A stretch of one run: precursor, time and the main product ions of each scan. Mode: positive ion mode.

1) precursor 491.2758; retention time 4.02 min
above 70% of base peak at m/z 297.228.
30-70% at m/z 159.122 / 279.218.
10-30% at m/z 133.106 / 145.105 / 147.121 / 157.107 / 253.202 / 255.182 / 298.232 / 315.239.
below 10% at m/z 171.122 / 183.122 / 197.137 / 201.132 / 209.137 / 215.150 / 223.153 / 239.185 / 254.208 / 255.218 / 280.223.

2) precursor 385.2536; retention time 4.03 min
above 70% of base peak at m/z 175.123 / 385.254.
30-70% at m/z 116.074.
10-30% at m/z 70.068 / 112.090 / 130.101 / 133.106 / 147.120 / 158.097 / 193.126 / 308.194.
below 10% at m/z 107.089 / 114.107 / 115.089 / 117.078 / 121.072 / 123.085 / 135.083 / 140.086 / 165.130 / 326.205 / 350.217.

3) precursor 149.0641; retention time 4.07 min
above 70% of base peak at m/z 105.039.
30-70% at m/z 95.053.
10-30% at m/z 77.042 / 106.043 / 149.065.

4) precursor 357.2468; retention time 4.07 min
above 70% of base peak at m/z 84.085.
30-70% at m/z 129.106 / 130.090 / 147.120.
10-30% at m/z 105.037 / 133.106 / 163.081 / 165.133 / 193.127 / 321.226 / 357.248.
below 10% at m/z 95.089 / 105.074 / 109.068 / 131.091 / 135.083 / 137.136 / 149.063 / 155.087 / 175.117 / 275.219 / 293.231.

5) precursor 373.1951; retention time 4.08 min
above 70% of base peak at m/z 147.121.
30-70% at m/z 97.032 / 133.106 / 149.064 / 165.132 / 193.127.
10-30% at m/z 85.032 / 93.074 / 95.052 / 99.047 / 105.036 / 105.074 / 107.089 / 109.069 / 119.088 / 123.121 / 127.042 / 135.086 / 137.062 / 148.124 / 151.080 / 216.126.

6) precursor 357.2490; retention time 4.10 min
above 70% of base peak at m/z 84.085 / 129.107 / 130.091.
30-70% at m/z 147.120 / 321.228.
10-30% at m/z 193.128 / 357.248.
below 10% at m/z 85.087 / 105.038 / 105.073 / 119.090 / 133.106 / 141.059 / 148.125 / 155.086 / 163.080 / 165.133 / 275.219 / 276.204 / 293.231 / 303.215 / 322.227.

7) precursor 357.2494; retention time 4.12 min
above 70% of base peak at m/z 84.085.
30-70% at m/z 129.107 / 130.091 / 147.121.
10-30% at m/z 321.227 / 357.250.
below 10% at m/z 85.088 / 105.074 / 119.090 / 131.093 / 133.106 / 141.060 / 148.124 / 155.086 / 163.081 / 165.133 / 175.118 / 193.129 / 275.219 / 276.205 / 303.216 / 322.229.

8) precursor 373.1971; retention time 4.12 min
above 70% of base peak at m/z 147.122.
30-70% at m/z 133.106 / 193.129.
10-30% at m/z 85.032 / 97.032 / 105.074 / 119.089 / 127.043 / 137.064 / 145.054 / 165.132 / 175.116.
below 10% at m/z 91.057 / 95.090 / 107.091 / 109.069 / 141.060 / 148.126 / 151.081 / 151.118 / 194.131 / 211.140.

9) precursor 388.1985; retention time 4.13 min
above 70% of base peak at m/z 184.082.
30-70% at m/z 229.104.
10-30% at m/z 130.069 / 156.086 / 183.098 / 185.085.
below 10% at m/z 146.066 / 158.099 / 159.098 / 168.086 / 175.124 / 188.077 / 194.065 / 211.094 / 230.108 / 240.072 / 385.256 / 386.260.

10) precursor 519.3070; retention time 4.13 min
above 70% of base peak at m/z 435.263.
30-70% at m/z 84.085 / 164.112 / 176.113 / 391.272 / 436.268 / 465.272.
10-30% at m/z 181.139 / 193.134 / 194.125 / 208.102 / 225.131 / 357.248 / 373.259 / 385.258 / 392.274 / 403.272 / 447.262 / 519.301.
below 10% at m/z 147.121 / 466.278 / 501.296.

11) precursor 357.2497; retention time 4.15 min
above 70% of base peak at m/z 84.085.
30-70% at m/z 129.107 / 130.091 / 147.120 / 321.228.
10-30% at m/z 193.129 / 357.250.
below 10% at m/z 85.087 / 105.037 / 105.075 / 119.090 / 131.094 / 133.106 / 141.060 / 155.087 / 163.081 / 165.133 / 275.220 / 276.207 / 293.233 / 303.217 / 322.230.

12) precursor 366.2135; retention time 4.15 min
above 70% of base peak at m/z 110.076.
30-70% at m/z 156.082.
10-30% at m/z 147.122 / 302.195.
below 10% at m/z 83.066 / 95.065 / 111.077 / 133.106 / 145.107 / 149.065 / 348.203 / 364.259 / 366.211.

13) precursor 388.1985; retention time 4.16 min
above 70% of base peak at m/z 184.082.
30-70% at m/z 229.104.
10-30% at m/z 130.070 / 156.087 / 175.125 / 183.098 / 386.259.
below 10% at m/z 105.076 / 116.074 / 130.102 / 133.105 / 147.122 / 153.096 / 158.098 / 159.100 / 167.075 / 185.085 / 188.077 / 193.130 / 211.096 / 277.095 / 385.256.

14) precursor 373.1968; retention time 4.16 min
above 70% of base peak at m/z 147.122.
30-70% at m/z 133.106 / 193.129.
10-30% at m/z 85.033 / 95.089 / 97.032 / 99.051 / 105.073 / 109.071 / 119.089 / 127.044 / 137.065 / 145.106 / 149.066 / 151.079 / 165.133 / 175.117.
below 10% at m/z 109.034 / 125.063 / 145.055 / 153.095 / 211.138.

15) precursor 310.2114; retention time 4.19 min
above 70% of base peak at m/z 85.033 / 292.236.
10-30% at m/z 93.075 / 95.089 / 107.052 / 107.089 / 121.107 / 144.108 / 149.100 / 192.145 / 264.238 / 290.220 / 293.239 / 308.232.
below 10% at m/z 79.057 / 81.074 / 105.074 / 111.085 / 119.090 / 133.106 / 145.106 / 251.133.

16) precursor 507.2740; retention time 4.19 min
above 70% of base peak at m/z 120.085 / 233.172.
30-70% at m/z 86.101 / 261.170 / 313.226 / 331.235.
10-30% at m/z 109.068 / 133.065 / 147.123 / 199.187 / 200.098 / 234.176 / 239.147 / 246.154 / 253.203 / 271.217 / 295.210 / 314.232 / 332.242 / 450.282 / 505.282 / 507.270.

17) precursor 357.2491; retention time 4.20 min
above 70% of base peak at m/z 84.085 / 130.091.
30-70% at m/z 147.120.
10-30% at m/z 129.107 / 133.106 / 193.129 / 275.220 / 293.232 / 357.248.
below 10% at m/z 85.088 / 105.074 / 119.090 / 131.094 / 137.064 / 165.133 / 175.117 / 248.209 / 276.206 / 294.220 / 321.226 / 339.239.

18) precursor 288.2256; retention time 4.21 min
above 70% of base peak at m/z 85.032.
10-30% at m/z 144.107 / 229.151 / 288.226.
below 10% at m/z 86.036 / 105.075 / 127.117.

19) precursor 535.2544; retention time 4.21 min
above 70% of base peak at m/z 193.128.
30-70% at m/z 127.044 / 133.106 / 145.055 / 147.122 / 211.139.
10-30% at m/z 85.032 / 97.032 / 109.033 / 165.132 / 175.117 / 194.131 / 355.184 / 373.197 / 409.248.
below 10% at m/z 137.065 / 141.058 / 148.009 / 148.126 / 162.116 / 229.149 / 533.291.

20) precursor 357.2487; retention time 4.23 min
above 70% of base peak at m/z 84.085 / 130.091.
30-70% at m/z 147.120.
10-30% at m/z 133.106 / 193.128 / 275.219 / 293.231.
below 10% at m/z 85.088 / 105.039 / 105.074 / 109.069 / 129.107 / 131.093 / 137.064 / 163.082 / 165.133 / 175.117 / 276.206 / 294.221 / 321.227 / 339.237 / 357.250.

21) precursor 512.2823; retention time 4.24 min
above 70% of base peak at m/z 126.026 / 333.231.
30-70% at m/z 209.139 / 337.262 / 351.243 / 355.274 / 462.280.
10-30% at m/z 147.121 / 159.122 / 161.138 / 199.154 / 208.070 / 211.155 / 223.154 / 227.149 / 315.220 / 319.251 / 334.234 / 476.259 / 480.291.
below 10% at m/z 119.090 / 458.248.

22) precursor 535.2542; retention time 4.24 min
above 70% of base peak at m/z 193.129.
30-70% at m/z 85.033 / 127.043 / 133.106 / 145.054 / 147.121.
10-30% at m/z 97.033 / 126.026 / 137.064 / 148.009 / 148.126 / 165.133 / 175.118 / 211.139 / 337.266 / 355.185 / 409.247 / 462.279 / 480.291 / 490.364 / 533.284.
below 10% at m/z 194.131.

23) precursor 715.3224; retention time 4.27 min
above 70% of base peak at m/z 145.054 / 193.128 / 211.139.
30-70% at m/z 127.044 / 147.122 / 355.185 / 373.197.
10-30% at m/z 85.032 / 97.033 / 163.066 / 165.133 / 175.117 / 194.131 / 204.093 / 229.150 / 337.175 / 357.250.
below 10% at m/z 109.032 / 133.105 / 146.058 / 212.143 / 356.189.

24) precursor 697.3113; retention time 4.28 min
above 70% of base peak at m/z 193.128 / 211.139.
30-70% at m/z 127.043 / 145.054 / 147.122.
10-30% at m/z 85.032 / 97.032 / 133.106 / 165.133 / 175.118 / 194.132 / 229.150 / 355.185 / 357.249 / 373.196.
below 10% at m/z 137.062 / 148.125 / 163.065 / 212.144 / 337.175 / 356.189 / 374.201.

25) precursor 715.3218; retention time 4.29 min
above 70% of base peak at m/z 193.128 / 204.092 / 211.138.
30-70% at m/z 126.059 / 127.043 / 145.054 / 355.185.
10-30% at m/z 85.032 / 97.032 / 147.121 / 163.066 / 165.133 / 175.117 / 194.131 / 212.144 / 229.151 / 373.198.
below 10% at m/z 133.106 / 138.059 / 168.071 / 186.080 / 337.174.

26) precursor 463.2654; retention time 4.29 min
above 70% of base peak at m/z 110.075.
30-70% at m/z 287.208 / 302.195.
10-30% at m/z 111.078 / 147.120 / 189.132 / 251.131 / 269.198 / 297.132 / 320.204 / 348.203 / 461.262.
below 10% at m/z 93.074 / 125.100 / 139.079 / 233.084 / 283.200 / 288.213 / 299.150 / 303.201 / 330.191 / 349.207.

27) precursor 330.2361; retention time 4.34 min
above 70% of base peak at m/z 149.064.
30-70% at m/z 209.123.
10-30% at m/z 105.037 / 125.064.
below 10% at m/z 121.105 / 127.115 / 149.102 / 150.069 / 155.111 / 163.117 / 181.127 / 183.144 / 191.111 / 210.127 / 295.198.

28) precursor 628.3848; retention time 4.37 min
above 70% of base peak at m/z 204.092.
30-70% at m/z 126.059 / 138.059.
10-30% at m/z 144.069 / 168.070 / 186.081.
below 10% at m/z 84.048 / 127.061 / 139.063 / 162.116 / 169.073 / 187.085 / 205.096 / 269.195 / 271.213 / 287.207 / 367.311 / 413.314 / 625.056.

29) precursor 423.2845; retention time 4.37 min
above 70% of base peak at m/z 351.241 / 369.252.
30-70% at m/z 333.229 / 421.231.
10-30% at m/z 105.074 / 119.090 / 131.089 / 133.105 / 145.105 / 157.106 / 161.101 / 175.116 / 197.137 / 209.139 / 213.121 / 215.149 / 223.153 / 227.148 / 250.180 / 259.175 / 352.245 / 370.256.

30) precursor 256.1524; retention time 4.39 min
above 70% of base peak at m/z 85.032 / 162.117.
30-70% at m/z 91.058 / 105.073 / 144.106.
10-30% at m/z 79.058 / 93.073 / 95.052 / 95.090 / 103.042 / 105.048 / 107.053 / 107.089 / 117.073 / 119.089 / 121.068 / 131.089 / 145.106.
below 10% at m/z 84.085 / 129.079 / 133.068 / 133.106.

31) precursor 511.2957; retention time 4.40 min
above 70% of base peak at m/z 511.296.
10-30% at m/z 85.032 / 130.091 / 131.091 / 144.107 / 331.198.
below 10% at m/z 105.074 / 107.089 / 119.088 / 133.105 / 145.106 / 147.120 / 148.102 / 159.121 / 183.070 / 187.153 / 201.169 / 229.165 / 274.118 / 297.230 / 313.224 / 509.284.

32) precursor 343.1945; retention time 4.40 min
above 70% of base peak at m/z 105.037 / 133.065 / 147.121 / 163.080.
30-70% at m/z 133.105 / 193.128 / 262.150.
10-30% at m/z 74.028 / 87.059 / 88.042 / 95.090 / 105.073 / 109.068 / 116.039 / 123.083 / 131.090 / 137.064 / 149.100 / 154.093 / 165.131 / 175.117 / 194.131.

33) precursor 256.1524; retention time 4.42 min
above 70% of base peak at m/z 85.032 / 162.117.
30-70% at m/z 91.057 / 131.089 / 144.106.
10-30% at m/z 79.058 / 81.073 / 93.074 / 95.053 / 95.089 / 103.042 / 105.039 / 105.073 / 107.052 / 117.073 / 119.088 / 133.105 / 145.106 / 163.078.
below 10% at m/z 107.090 / 121.068 / 133.069.

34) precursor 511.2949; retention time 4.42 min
above 70% of base peak at m/z 297.229 / 511.296.
30-70% at m/z 462.278.
10-30% at m/z 85.032 / 126.026 / 130.089 / 131.088 / 133.105 / 144.107 / 145.104 / 147.120 / 157.103 / 159.121 / 201.168 / 213.170 / 253.201 / 279.216 / 298.232 / 315.238 / 331.201 / 337.263 / 509.321.

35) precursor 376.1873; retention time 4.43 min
above 70% of base peak at m/z 294.177.
30-70% at m/z 312.189.
10-30% at m/z 147.121 / 149.030 / 149.065 / 166.057 / 248.171 / 295.177.
below 10% at m/z 95.088 / 102.059 / 105.073 / 107.089 / 125.099 / 133.106 / 165.134 / 175.116 / 182.049 / 193.128 / 217.148 / 220.175 / 266.184 / 313.190.

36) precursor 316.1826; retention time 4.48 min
above 70% of base peak at m/z 149.063.
30-70% at m/z 105.037.
10-30% at m/z 106.053 / 133.105 / 147.121 / 150.066.
below 10% at m/z 88.043 / 91.057 / 95.089 / 105.073 / 107.089 / 109.068 / 119.089 / 123.083 / 137.064 / 165.132 / 175.117 / 193.126.

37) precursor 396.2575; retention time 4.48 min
above 70% of base peak at m/z 149.064.
10-30% at m/z 84.084 / 105.036 / 109.104 / 129.105 / 222.154 / 396.258.
below 10% at m/z 89.064 / 95.090 / 99.047 / 114.058 / 121.105 / 123.084 / 125.102 / 133.103 / 157.106 / 159.121 / 166.092 / 168.106 / 180.105 / 191.110 / 233.107.

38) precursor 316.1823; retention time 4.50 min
above 70% of base peak at m/z 149.064.
30-70% at m/z 105.037.
10-30% at m/z 106.053 / 133.104 / 147.121 / 150.067.
below 10% at m/z 81.073 / 88.042 / 95.088 / 105.073 / 109.068 / 119.089 / 123.084 / 137.064 / 165.132 / 193.127 / 196.101 / 252.165.

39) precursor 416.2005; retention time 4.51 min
above 70% of base peak at m/z 149.064.
30-70% at m/z 414.345.
10-30% at m/z 105.036 / 150.067.
below 10% at m/z 84.048 / 89.063 / 99.047 / 135.085 / 157.104 / 193.088 / 233.105.

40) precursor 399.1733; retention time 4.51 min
above 70% of base peak at m/z 149.063.
10-30% at m/z 105.037 / 107.090 / 109.105 / 133.106.
below 10% at m/z 93.073 / 99.047 / 105.074 / 111.083 / 112.078 / 119.088 / 135.121 / 145.105 / 147.119 / 149.098 / 151.117 / 157.106 / 159.122 / 161.105 / 189.130 / 222.152 / 334.169.

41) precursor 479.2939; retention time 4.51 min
above 70% of base peak at m/z 163.080.
10-30% at m/z 105.036 / 164.083 / 239.133.
below 10% at m/z 145.105 / 253.200 / 351.167.

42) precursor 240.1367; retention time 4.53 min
above 70% of base peak at m/z 105.037.
10-30% at m/z 106.040 / 163.080.
below 10% at m/z 77.042 / 95.052 / 164.083.

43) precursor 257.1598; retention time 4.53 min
above 70% of base peak at m/z 105.037.
30-70% at m/z 163.079.
10-30% at m/z 197.017 / 215.029.
below 10% at m/z 85.032 / 95.052 / 106.040 / 144.106 / 160.995 / 162.117 / 164.083 / 179.007.

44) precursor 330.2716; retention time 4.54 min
above 70% of base peak at m/z 149.063.
30-70% at m/z 158.158.
10-30% at m/z 105.037.
below 10% at m/z 81.073 / 95.089 / 105.074 / 109.068 / 119.088 / 121.104 / 133.103 / 147.121 / 149.100 / 150.067 / 156.177 / 159.163.

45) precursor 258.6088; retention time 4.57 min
above 70% of base peak at m/z 105.037.
30-70% at m/z 163.079.
10-30% at m/z 197.016 / 215.028.
below 10% at m/z 77.042 / 85.032 / 95.054 / 106.041 / 144.106 / 160.995 / 162.117 / 179.005.

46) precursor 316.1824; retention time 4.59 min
above 70% of base peak at m/z 149.063.
30-70% at m/z 105.037.
10-30% at m/z 85.032 / 209.064.
below 10% at m/z 106.041 / 133.106 / 147.120 / 150.067 / 157.053 / 210.067 / 255.167 / 314.241.

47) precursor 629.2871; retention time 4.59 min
above 70% of base peak at m/z 162.117.
30-70% at m/z 468.179 / 629.288.
10-30% at m/z 469.182 / 570.212.
below 10% at m/z 144.108 / 163.120 / 389.204 / 571.213.

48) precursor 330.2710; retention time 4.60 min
above 70% of base peak at m/z 149.064.
10-30% at m/z 105.037 / 109.106 / 170.121 / 209.065.
below 10% at m/z 93.073 / 95.053 / 107.088 / 133.104 / 147.121 / 150.067 / 152.112 / 165.134 / 188.133 / 210.067 / 248.173.

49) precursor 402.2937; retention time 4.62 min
above 70% of base peak at m/z 402.294.
30-70% at m/z 155.147.
10-30% at m/z 83.090 / 95.088 / 97.104 / 107.089 / 121.105 / 125.099 / 137.136 / 144.106 / 163.153 / 181.162 / 199.174.
below 10% at m/z 81.073 / 93.074 / 105.037 / 111.082 / 135.084 / 147.084 / 189.117 / 227.133 / 325.206.

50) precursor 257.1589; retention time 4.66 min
above 70% of base peak at m/z 85.032 / 162.116.
30-70% at m/z 105.037 / 105.073 / 144.105.
10-30% at m/z 79.057 / 81.074 / 91.057 / 93.073 / 103.042 / 107.052 / 119.088 / 133.067 / 163.079.
below 10% at m/z 95.053 / 95.089 / 107.089 / 121.068 / 129.081 / 133.105 / 147.084 / 165.095.

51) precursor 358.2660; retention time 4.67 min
above 70% of base peak at m/z 95.089 / 137.136 / 358.266.
30-70% at m/z 81.073 / 155.147.
10-30% at m/z 85.032 / 105.037 / 144.105.
below 10% at m/z 67.058 / 82.075 / 96.092 / 138.139 / 145.053 / 147.119 / 156.150 / 163.080 / 299.190.

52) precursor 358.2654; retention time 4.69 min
above 70% of base peak at m/z 95.089 / 111.047 / 137.136 / 358.264.
30-70% at m/z 81.073 / 85.032 / 105.037 / 155.147 / 163.080.
10-30% at m/z 135.120 / 144.105 / 195.142 / 356.250.
below 10% at m/z 79.058 / 93.073 / 95.051 / 99.046 / 112.050 / 133.103 / 159.120 / 297.176 / 299.192.

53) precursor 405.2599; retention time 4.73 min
above 70% of base peak at m/z 369.249.
30-70% at m/z 209.137 / 241.162 / 268.187 / 351.238.
10-30% at m/z 97.068 / 107.089 / 125.099 / 133.105 / 145.105 / 159.121 / 175.115 / 183.121 / 197.137 / 199.152 / 227.146 / 245.148 / 253.163 / 269.191 / 333.227 / 370.253 / 387.259.

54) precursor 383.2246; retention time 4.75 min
above 70% of base peak at m/z 116.074.
30-70% at m/z 222.153.
10-30% at m/z 70.069 / 109.104 / 147.121 / 173.096 / 180.106 / 193.127.
below 10% at m/z 85.032 / 95.090 / 105.073 / 109.067 / 114.057 / 117.076 / 119.088 / 133.105 / 165.132 / 166.089 / 191.110 / 204.142 / 223.155 / 250.148.

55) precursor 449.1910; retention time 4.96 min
above 70% of base peak at m/z 204.047 / 278.142 / 449.190.
30-70% at m/z 124.089 / 134.063 / 150.057 / 216.141.
10-30% at m/z 99.083 / 104.052 / 146.062 / 186.037 / 217.148 / 218.157 / 225.116 / 234.153 / 279.148 / 326.112 / 447.241 / 447.275.
below 10% at m/z 162.130 / 227.131 / 289.077.

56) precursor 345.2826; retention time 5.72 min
above 70% of base peak at m/z 85.030.
10-30% at m/z 144.102 / 285.206.
below 10% at m/z 86.033 / 105.034 / 163.075 / 183.174 / 345.283.

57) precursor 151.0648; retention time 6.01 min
above 70% of base peak at m/z 105.036.
30-70% at m/z 95.050.
10-30% at m/z 77.040 / 106.039 / 149.060.
below 10% at m/z 78.043 / 96.053.

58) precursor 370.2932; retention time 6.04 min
above 70% of base peak at m/z 85.029.
30-70% at m/z 149.060 / 370.293.
10-30% at m/z 144.102 / 311.221.
below 10% at m/z 86.033 / 95.086 / 97.067 / 105.034 / 107.086 / 109.101 / 121.102 / 135.117 / 149.132 / 191.178 / 209.188.

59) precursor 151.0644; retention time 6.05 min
above 70% of base peak at m/z 105.036.
30-70% at m/z 95.050.
10-30% at m/z 77.040 / 106.039 / 149.059.
below 10% at m/z 96.053.

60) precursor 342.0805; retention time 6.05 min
above 70% of base peak at m/z 105.034.
30-70% at m/z 149.059.
10-30% at m/z 150.984 / 163.075 / 195.010 / 212.983 / 238.999 / 283.025.
below 10% at m/z 77.039 / 95.050 / 106.037 / 150.063 / 168.994 / 176.998 / 194.973 / 220.988 / 230.994 / 265.013.

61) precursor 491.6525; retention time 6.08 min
above 70% of base peak at m/z 149.059 / 334.094.
30-70% at m/z 105.034.
10-30% at m/z 215.021 / 371.076 / 475.103.
below 10% at m/z 150.063 / 179.000 / 197.010 / 267.053 / 285.063 / 335.097 / 345.062 / 389.088 / 476.105.

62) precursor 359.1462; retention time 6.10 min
above 70% of base peak at m/z 149.059.
30-70% at m/z 105.034.
10-30% at m/z 150.062.
below 10% at m/z 119.048.

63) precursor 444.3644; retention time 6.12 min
above 70% of base peak at m/z 444.365.
30-70% at m/z 85.029.
10-30% at m/z 144.101 / 367.282.
below 10% at m/z 95.087 / 107.085 / 109.100 / 135.118 / 149.060 / 149.132 / 163.150 / 165.091 / 241.143 / 247.242 / 255.157 / 265.252 / 269.176 / 297.205 / 311.218 / 368.286 / 373.224 / 442.197.

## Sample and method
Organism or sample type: Homo sapiens
Mass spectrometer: maXis
Preparation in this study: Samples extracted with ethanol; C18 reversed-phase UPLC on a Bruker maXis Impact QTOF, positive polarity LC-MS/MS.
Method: C18 RP-UPLC maXis Impact positive mode
Material: feces
Clinical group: healthy late preterm infant
Keywords: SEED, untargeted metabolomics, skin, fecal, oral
